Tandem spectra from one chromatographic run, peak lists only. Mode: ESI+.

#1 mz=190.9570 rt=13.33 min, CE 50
- dominant (40-100%): 66.299 103.226

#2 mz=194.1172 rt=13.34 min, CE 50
- dominant (40-100%): 135.044 194.117
- intermediate (10-40%): 58.065 107.049

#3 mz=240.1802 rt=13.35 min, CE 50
- dominant (40-100%): 69.002 73.984 107.912 113.009 186.090

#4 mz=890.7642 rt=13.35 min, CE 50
- dominant (40-100%): 431.008 683.021 836.473

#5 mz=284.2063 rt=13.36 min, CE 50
- dominant (40-100%): 59.821 68.648 69.846 74.264 86.969 110.679 134.335 144.501

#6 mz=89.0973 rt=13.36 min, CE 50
- dominant (40-100%): 89.097
- intermediate (10-40%): 59.060
- minor (0-10%): 66.964 72.081

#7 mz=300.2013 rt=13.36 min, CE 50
- dominant (40-100%): 57.978 89.060 168.805 194.104

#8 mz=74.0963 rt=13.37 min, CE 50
- dominant (40-100%): 74.096
- intermediate (10-40%): 46.065

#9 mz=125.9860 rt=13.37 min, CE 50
- dominant (40-100%): 72.052 84.959 108.044

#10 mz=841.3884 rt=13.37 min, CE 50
- dominant (40-100%): 544.809

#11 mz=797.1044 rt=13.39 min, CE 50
- dominant (40-100%): 474.979 756.333

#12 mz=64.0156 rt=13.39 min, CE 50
- dominant (40-100%): 40.852 41.466 46.758 48.192 49.669 60.970

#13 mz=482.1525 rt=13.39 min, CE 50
- dominant (40-100%): 84.671 89.190 89.487 94.138 124.039 210.453

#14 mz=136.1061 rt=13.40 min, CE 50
- dominant (40-100%): 89.098
- intermediate (10-40%): 136.106

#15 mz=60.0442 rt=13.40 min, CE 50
- dominant (40-100%): 60.044
- intermediate (10-40%): 43.018
- minor (0-10%): 42.034

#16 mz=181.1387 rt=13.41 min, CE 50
- dominant (40-100%): 51.820 74.079
- intermediate (10-40%): 42.792 68.302 78.306 88.301 95.947

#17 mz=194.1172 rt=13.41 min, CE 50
- dominant (40-100%): 135.044 194.117
- intermediate (10-40%): 58.065 107.049

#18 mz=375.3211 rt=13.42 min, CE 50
- dominant (40-100%): 81.960 228.942 320.653 352.866

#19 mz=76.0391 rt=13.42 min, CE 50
- dominant (40-100%): 40.810 55.181 57.122

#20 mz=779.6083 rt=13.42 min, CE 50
- dominant (40-100%): 425.980 432.526 450.802 480.441 495.099 520.936 551.865 567.765 577.927 603.120 628.281 657.412 708.725 772.975

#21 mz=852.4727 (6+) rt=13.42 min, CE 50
- dominant (40-100%): 678.475 768.437

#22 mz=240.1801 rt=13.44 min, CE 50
- dominant (40-100%): 50.477 62.151 64.371 64.949 94.615 112.434 114.514 215.207

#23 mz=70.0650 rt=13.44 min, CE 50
- dominant (40-100%): 70.065
- intermediate (10-40%): 46.405

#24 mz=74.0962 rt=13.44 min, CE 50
- dominant (40-100%): 74.096
- intermediate (10-40%): 46.065

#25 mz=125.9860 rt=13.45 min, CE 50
- dominant (40-100%): 40.116 45.349 84.960 100.716 108.044

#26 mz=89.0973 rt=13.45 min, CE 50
- dominant (40-100%): 89.097
- intermediate (10-40%): 59.060
- minor (0-10%): 57.521 72.081

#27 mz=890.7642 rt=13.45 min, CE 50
- dominant (40-100%): 421.832 434.612 444.052 457.706 517.671 520.493 547.338 550.272 669.848 695.310 700.219 737.543 749.188 843.248

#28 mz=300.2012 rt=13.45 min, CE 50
- dominant (40-100%): 59.572 67.759 74.797 114.335 163.586 244.184

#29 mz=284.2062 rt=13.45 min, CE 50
- dominant (40-100%): 57.523 60.139 80.142 80.683 94.719 228.427

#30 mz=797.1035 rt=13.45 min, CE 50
- dominant (40-100%): 1148.719 1205.615 2025.833 4628.387

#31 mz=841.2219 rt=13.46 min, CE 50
- dominant (40-100%): 418.505 551.268 607.929 660.301

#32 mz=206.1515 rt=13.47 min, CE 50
- dominant (40-100%): 73.968 84.080 117.988 119.090

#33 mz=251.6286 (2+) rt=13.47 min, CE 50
- dominant (40-100%): 59.049 60.350 61.417 70.065 92.409 112.091 228.425 377.138

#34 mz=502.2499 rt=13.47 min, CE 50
- dominant (40-100%): 70.065
- intermediate (10-40%): 321.943

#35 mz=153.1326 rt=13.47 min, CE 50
- dominant (40-100%): 89.097
- intermediate (10-40%): 136.106
- minor (0-10%): 153.133

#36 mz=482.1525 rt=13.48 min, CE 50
- dominant (40-100%): 82.919 89.060 91.493 198.710 233.093

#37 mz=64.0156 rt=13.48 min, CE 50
- dominant (40-100%): 56.514

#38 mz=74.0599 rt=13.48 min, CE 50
- dominant (40-100%): 46.065
- minor (0-10%): 74.060

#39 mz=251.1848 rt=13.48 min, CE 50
- dominant (40-100%): 59.049 70.065 118.115 125.140

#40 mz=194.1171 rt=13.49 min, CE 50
- dominant (40-100%): 135.044 194.117
- intermediate (10-40%): 58.065 107.049
- minor (0-10%): 74.916

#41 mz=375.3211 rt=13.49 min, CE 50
- dominant (40-100%): 72.882 109.955 222.928 313.008

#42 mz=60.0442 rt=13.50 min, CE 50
- dominant (40-100%): 60.044
- intermediate (10-40%): 43.018
- minor (0-10%): 42.034

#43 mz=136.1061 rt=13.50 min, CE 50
- dominant (40-100%): 89.097
- intermediate (10-40%): 91.054 115.863 136.107

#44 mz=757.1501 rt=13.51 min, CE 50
- dominant (40-100%): 84.081 86.096 110.071 129.102
- intermediate (10-40%): 95.012 352.001

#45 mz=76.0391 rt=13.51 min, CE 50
- dominant (40-100%): 40.992 48.485 59.759 61.059 76.039

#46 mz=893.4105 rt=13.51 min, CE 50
- dominant (40-100%): 110.071 124.076 153.512 448.320

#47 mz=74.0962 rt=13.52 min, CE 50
- dominant (40-100%): 74.096
- intermediate (10-40%): 46.065

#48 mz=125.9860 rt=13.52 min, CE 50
- dominant (40-100%): 43.066 68.996 84.959 108.044 109.911

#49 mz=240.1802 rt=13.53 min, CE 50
- dominant (40-100%): 59.558 86.145 154.064 206.472

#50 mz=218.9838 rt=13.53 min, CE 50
- dominant (40-100%): 49.323 64.439 67.122 80.542 120.667 136.931 155.352

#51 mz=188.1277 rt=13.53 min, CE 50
- dominant (40-100%): 93.410

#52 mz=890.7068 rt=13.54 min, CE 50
- dominant (40-100%): 578.273

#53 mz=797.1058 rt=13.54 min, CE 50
- dominant (40-100%): 413.917

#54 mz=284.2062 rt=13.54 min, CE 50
- dominant (40-100%): 54.462 55.184 94.642 123.344 176.082 188.926 274.888

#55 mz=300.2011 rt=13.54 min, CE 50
- dominant (40-100%): 50.916 71.007 72.894 105.866 112.011 147.811 159.132 186.157 196.250 215.944 227.203 232.202 291.678 295.234

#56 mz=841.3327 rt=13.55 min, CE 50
- dominant (40-100%): 1399.814 1952.459 3494.785

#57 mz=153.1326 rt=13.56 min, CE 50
- dominant (40-100%): 89.097
- intermediate (10-40%): 116.759 119.809 136.106

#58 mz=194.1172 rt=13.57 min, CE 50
- dominant (40-100%): 135.044 194.117
- intermediate (10-40%): 58.065 107.049
- minor (0-10%): 51.930

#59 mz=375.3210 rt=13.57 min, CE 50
- dominant (40-100%): 61.013 79.142 79.588 88.977 103.462 168.577

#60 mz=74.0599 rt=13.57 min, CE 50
- dominant (40-100%): 46.065
- minor (0-10%): 74.060

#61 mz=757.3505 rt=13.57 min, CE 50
- dominant (40-100%): 83.060 84.080 86.096 110.071 129.102
- intermediate (10-40%): 120.081 578.227

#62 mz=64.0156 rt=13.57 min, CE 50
- dominant (40-100%): 56.716 60.147

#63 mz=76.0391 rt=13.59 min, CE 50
- dominant (40-100%): 43.062 48.740 57.908 60.825 66.235 76.039

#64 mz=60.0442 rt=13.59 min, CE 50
- dominant (40-100%): 60.044
- intermediate (10-40%): 43.018
- minor (0-10%): 42.034

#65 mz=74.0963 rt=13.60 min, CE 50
- dominant (40-100%): 74.096
- intermediate (10-40%): 46.065

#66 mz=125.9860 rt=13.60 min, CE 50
- dominant (40-100%): 84.907 85.916 108.044

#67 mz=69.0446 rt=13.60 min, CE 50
- dominant (40-100%): 69.045
- intermediate (10-40%): 40.820 41.223 42.980 52.343 64.229 64.743

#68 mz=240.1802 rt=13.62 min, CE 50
- dominant (40-100%): 59.695 72.346 94.564 115.393 228.414

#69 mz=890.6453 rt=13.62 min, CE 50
- dominant (40-100%): 1106.000 1150.620 2272.087 2432.528 4986.884

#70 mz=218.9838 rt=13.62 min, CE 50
- dominant (40-100%): 48.835 67.380 69.593 69.720 70.110 70.913 107.357 107.498 136.932
- intermediate (10-40%): 66.350

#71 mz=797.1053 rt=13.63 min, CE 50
- dominant (40-100%): 635.445

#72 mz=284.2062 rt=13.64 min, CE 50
- dominant (40-100%): 101.917 108.398 131.268 178.944 256.108

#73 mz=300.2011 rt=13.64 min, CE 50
- dominant (40-100%): 50.044 52.902 59.932 63.963 66.956 78.889 86.030 93.056 94.936 106.016 149.824 166.888 231.225 266.161

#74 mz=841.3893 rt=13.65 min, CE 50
- dominant (40-100%): 619.900 767.447 838.111

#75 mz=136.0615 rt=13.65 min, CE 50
- dominant (40-100%): 136.062
- minor (0-10%): 61.703

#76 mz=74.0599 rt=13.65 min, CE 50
- dominant (40-100%): 46.065
- minor (0-10%): 74.060

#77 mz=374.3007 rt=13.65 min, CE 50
- dominant (40-100%): 73.058 78.101 121.055 196.076 322.242

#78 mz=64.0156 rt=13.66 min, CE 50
- dominant (40-100%): 47.139 51.672

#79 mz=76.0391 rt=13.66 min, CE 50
- dominant (40-100%): 75.227

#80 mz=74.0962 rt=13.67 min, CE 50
- dominant (40-100%): 74.096
- intermediate (10-40%): 46.065

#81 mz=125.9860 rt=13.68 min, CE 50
- dominant (40-100%): 80.049 84.959 100.018 108.044

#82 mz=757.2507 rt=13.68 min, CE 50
- dominant (40-100%): 557.927

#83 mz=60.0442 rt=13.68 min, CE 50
- dominant (40-100%): 43.018 60.044
- minor (0-10%): 42.034

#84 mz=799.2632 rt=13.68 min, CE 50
- dominant (40-100%): 84.081 110.072
- intermediate (10-40%): 100.977 226.836 326.286 399.212

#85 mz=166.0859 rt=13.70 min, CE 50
- dominant (40-100%): 120.081
- intermediate (10-40%): 45.272 53.536 79.644 80.313 117.246 122.558 155.778

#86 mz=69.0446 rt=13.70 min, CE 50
- dominant (40-100%): 69.045
- intermediate (10-40%): 42.799

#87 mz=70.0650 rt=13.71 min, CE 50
- dominant (40-100%): 70.065
- minor (0-10%): 46.699

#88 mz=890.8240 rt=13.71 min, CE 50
- dominant (40-100%): 404.805 425.974 890.825

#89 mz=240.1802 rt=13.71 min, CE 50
- dominant (40-100%): 53.254 54.021 72.093 83.669 93.404 118.571 144.198

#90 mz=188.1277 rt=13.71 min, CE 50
- dominant (40-100%): 50.373

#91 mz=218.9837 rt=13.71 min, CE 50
- dominant (40-100%): 93.034 121.029 140.030 172.928

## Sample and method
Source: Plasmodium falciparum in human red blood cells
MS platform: Thermo Orbitrap Exploris 240
Treatment: vehicle (DMSO)
Strain: PfD7-GFP
Time: 8 h
Health: infected
Material: red blood cells
Sample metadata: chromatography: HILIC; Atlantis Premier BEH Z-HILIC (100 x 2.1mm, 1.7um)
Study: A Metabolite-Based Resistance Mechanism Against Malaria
